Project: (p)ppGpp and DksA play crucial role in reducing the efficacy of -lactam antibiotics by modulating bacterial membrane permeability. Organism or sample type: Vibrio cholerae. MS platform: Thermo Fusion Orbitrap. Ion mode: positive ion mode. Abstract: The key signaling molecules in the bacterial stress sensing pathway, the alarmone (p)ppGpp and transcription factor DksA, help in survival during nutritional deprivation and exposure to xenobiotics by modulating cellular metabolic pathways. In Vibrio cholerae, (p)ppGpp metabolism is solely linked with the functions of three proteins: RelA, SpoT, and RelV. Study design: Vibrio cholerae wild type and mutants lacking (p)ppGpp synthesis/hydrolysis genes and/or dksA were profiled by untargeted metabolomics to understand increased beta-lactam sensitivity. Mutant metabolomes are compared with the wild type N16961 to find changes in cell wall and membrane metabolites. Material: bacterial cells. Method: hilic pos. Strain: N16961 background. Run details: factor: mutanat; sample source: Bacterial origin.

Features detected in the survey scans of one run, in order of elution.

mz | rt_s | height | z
873.4778 | 10 | 6.0e3 | -
372.3190 | 13 | 5.0e3 | -
614.4499 | 15 | 5.2e3 | -
267.1720 | 17 | 5.9e3 | -
131.1180 | 17 | 5.2e3 | -
438.3789 | 19 | 5.2e3 | -
226.1802 | 22 | 5.1e3 | -
467.1680 | 24 | 6.9e3 | -
433.2416 | 24 | 5.5e3 | -
90.0551 | 24 | 5.2e3 | -
139.0503 | 26 | 5.6e3 | -
329.7645 | 27 | 5.2e3 | -
189.0524 | 29 | 5.1e3 | -
360.7352 | 31 | 5.7e3 | -
850.5512 | 33 | 5.0e3 | -
153.1274 | 36 | 6.3e3 | -
98.0602 | 36 | 6.3e3 | -
819.3628 | 36 | 5.5e3 | -
306.2720 | 36 | 5.4e3 | -
338.3417 | 36 | 5.0e3 | -
447.2420 | 38 | 5.5e3 | -
99.1169 | 38 | 5.5e3 | -
215.2231 | 40 | 5.7e3 | -
800.7789 | 42 | 7.8e3 | -
766.3095 | 42 | 5.6e3 | -
115.0503 | 43 | 6.6e3 | -
860.5337 | 43 | 5.1e3 | -
827.6247 | 45 | 5.2e3 | -
205.0860 | 47 | 6.0e3 | -
226.1802 | 47 | 5.9e3 | -
578.3173 | 47 | 5.6e3 | -
467.1678 | 47 | 5.4e3 | -
953.2008 | 47 | 5.1e3 | -
299.0541 | 49 | 5.7e3 | -
663.4537 | 52 | 6.2e4 | 1
701.4103 | 52 | 1.5e4 | -
389.0949 | 54 | 6.5e4 | -
408.3685 | 54 | 5.4e4 | -
437.1972 | 54 | 4.9e4 | -
732.5539 | 54 | 4.1e4 | -
357.2403 | 54 | 2.4e4 | -
780.5384 | 54 | 1.5e4 | -
481.2234 | 56 | 7.5e4 | -
424.3634 | 56 | 7.4e4 | -
652.4918 | 56 | 6.3e4 | -
650.4759 | 56 | 5.8e4 | -
708.5174 | 56 | 3.0e4 | -
706.5026 | 58 | 6.1e4 | 1
603.5351 | 58 | 5.8e4 | -
777.5385 | 58 | 4.1e4 | -
732.5185 | 58 | 3.4e4 | -
731.4263 | 59 | 5.3e4 | 1
311.2581 | 59 | 5.0e4 | -
771.4799 | 59 | 4.0e4 | -
744.4872 | 59 | 3.0e4 | -
709.4838 | 59 | 1.8e4 | -
462.2898 | 59 | 9.0e3 | -
578.3739 | 61 | 5.1e4 | -
797.4137 | 61 | 3.9e4 | -
683.4632 | 61 | 3.4e4 | -
391.2846 | 61 | 2.0e4 | -
568.5662 | 63 | 7.5e4 | -
483.6464 | 63 | 5.1e4 | -
583.3776 | 63 | 4.0e4 | -
291.1939 | 65 | 6.7e4 | -
429.2439 | 65 | 5.9e4 | -
350.3262 | 65 | 3.2e4 | -
555.2355 | 65 | 1.9e4 | -
394.3520 | 66 | 7.5e4 | -
501.2850 | 66 | 7.5e4 | -
457.1713 | 66 | 7.2e4 | -
499.2688 | 66 | 6.4e4 | -
348.3109 | 66 | 6.4e4 | -
445.6366 | 66 | 6.3e4 | 3
331.2843 | 66 | 5.9e4 | -
353.1963 | 66 | 5.8e4 | -
489.3185 | 66 | 5.5e4 | -
445.2932 | 66 | 5.2e4 | -
299.1491 | 66 | 5.0e4 | -
361.2361 | 66 | 5.0e4 | -
441.7883 | 66 | 3.7e4 | -
401.2672 | 66 | 3.2e4 | -
375.2518 | 66 | 2.9e4 | -
667.9498 | 66 | 2.7e4 | 2
460.3112 | 66 | 1.9e4 | -
672.5258 | 68 | 7.4e4 | -
387.3109 | 68 | 7.3e4 | -
450.3799 | 68 | 6.5e4 | -
688.5208 | 68 | 6.4e4 | -
127.0390 | 68 | 6.3e4 | -
263.1278 | 68 | 5.6e4 | -
392.8308 | 68 | 5.6e4 | -
391.2232 | 68 | 5.5e4 | -
118.0652 | 68 | 5.0e4 | -
395.3658 | 68 | 4.9e4 | -
534.3065 | 68 | 4.4e4 | -
528.2951 | 68 | 3.9e4 | -
453.2576 | 68 | 2.7e4 | -
110.6286 | 68 | 2.3e4 | -
351.2433 | 70 | 5.4e4 | -
599.3901 | 70 | 5.0e4 | -
431.2073 | 70 | 4.9e4 | -
471.3066 | 70 | 2.9e4 | -
256.2634 | 70 | 2.4e4 | -
528.3295 | 72 | 6.7e4 | -
429.1910 | 72 | 5.5e4 | -
443.2773 | 72 | 4.4e4 | -
297.1334 | 72 | 4.3e4 | -
459.2496 | 72 | 3.9e4 | -
288.2534 | 72 | 2.5e4 | -
447.2012 | 73 | 7.5e4 | -
500.2982 | 73 | 6.5e4 | -
464.2281 | 73 | 3.8e4 | -
139.9147 | 73 | 3.0e4 | -
256.8505 | 73 | 2.9e4 | -
123.0805 | 73 | 2.4e4 | -
730.3795 | 73 | 2.2e4 | -
629.4007 | 73 | 1.4e4 | -
406.7855 | 75 | 4.7e4 | 2
819.5133 | 75 | 4.4e4 | -
457.2573 | 75 | 3.9e4 | -
872.5467 | 75 | 2.9e4 | -
336.2017 | 75 | 2.1e4 | -
289.1413 | 75 | 1.6e4 | -
548.8763 | 75 | 1.1e4 | -
774.5275 | 77 | 5.4e4 | -
332.2795 | 77 | 3.7e4 | -
231.0993 | 77 | 2.2e4 | -
702.5064 | 79 | 3.8e4 | -
712.4889 | 79 | 3.5e4 | -
746.4970 | 79 | 3.2e4 | -
710.4734 | 79 | 2.0e4 | -
575.5033 | 79 | 1.8e4 | -
315.2041 | 79 | 1.6e4 | -
636.4605 | 81 | 5.7e4 | 1
272.2585 | 81 | 5.7e4 | -
678.4707 | 81 | 5.4e4 | -
700.4312 | 81 | 4.9e4 | -
608.3927 | 81 | 4.1e4 | -
680.4844 | 81 | 2.9e4 | -
733.5203 | 81 | 2.7e4 | -
318.1912 | 81 | 2.2e4 | -
525.3536 | 81 | 1.9e4 | -
265.1959 | 81 | 1.4e4 | -
388.3424 | 81 | 1.1e4 | -
334.2953 | 82 | 7.2e4 | -
279.1705 | 82 | 6.5e4 | -
432.2803 | 82 | 6.4e4 | -
372.3473 | 82 | 6.4e4 | 1
354.3366 | 82 | 6.2e4 | -
474.2592 | 82 | 5.9e4 | -
344.2544 | 82 | 5.8e4 | -
464.2175 | 82 | 5.6e4 | -
242.2842 | 82 | 5.4e4 | -
413.3373 | 82 | 5.1e4 | -
390.3580 | 82 | 5.1e4 | -
315.1341 | 82 | 4.4e4 | -
462.2977 | 82 | 4.4e4 | -
476.3067 | 82 | 4.1e4 | -
583.2558 | 82 | 4.0e4 | -
520.3330 | 82 | 3.8e4 | -
344.2279 | 82 | 3.6e4 | -
388.2541 | 82 | 3.4e4 | -
299.1491 | 82 | 3.3e4 | -
260.2585 | 82 | 2.8e4 | -
564.3590 | 82 | 2.8e4 | -
285.2423 | 82 | 2.5e4 | -
437.2665 | 82 | 2.3e4 | -
262.2377 | 82 | 2.3e4 | -
419.2557 | 82 | 2.1e4 | -
504.8502 | 82 | 1.8e4 | -
646.4388 | 82 | 1.6e4 | -
509.3440 | 82 | 1.5e4 | -
541.2620 | 82 | 1.5e4 | -
348.3109 | 82 | 9.2e3 | -
502.2905 | 84 | 7.2e4 | -
230.2479 | 84 | 6.3e4 | -
528.1888 | 84 | 5.6e4 | -
247.0748 | 84 | 5.0e4 | -
428.2771 | 84 | 4.7e4 | -
387.3218 | 84 | 3.9e4 | -
274.3307 | 84 | 3.4e4 | -
300.2018 | 84 | 2.9e4 | -
372.2745 | 84 | 2.5e4 | -
316.1757 | 84 | 1.7e4 | -
321.1311 | 84 | 1.7e4 | -
556.2203 | 86 | 6.7e4 | -
514.2304 | 86 | 3.5e4 | -
239.1489 | 86 | 2.3e4 | -
602.1218 | 86 | 1.2e4 | -
341.2568 | 86 | 1.2e4 | -
256.1755 | 86 | 1.2e4 | -
280.1403 | 86 | 8.7e3 | -
140.0019 | 88 | 7.2e4 | -
511.3967 | 88 | 7.1e4 | 1
181.0285 | 88 | 6.3e4 | -
470.3702 | 88 | 5.9e4 | 1
362.2415 | 88 | 4.2e4 | -
624.4808 | 88 | 4.2e4 | 1
385.3174 | 88 | 3.4e4 | 1
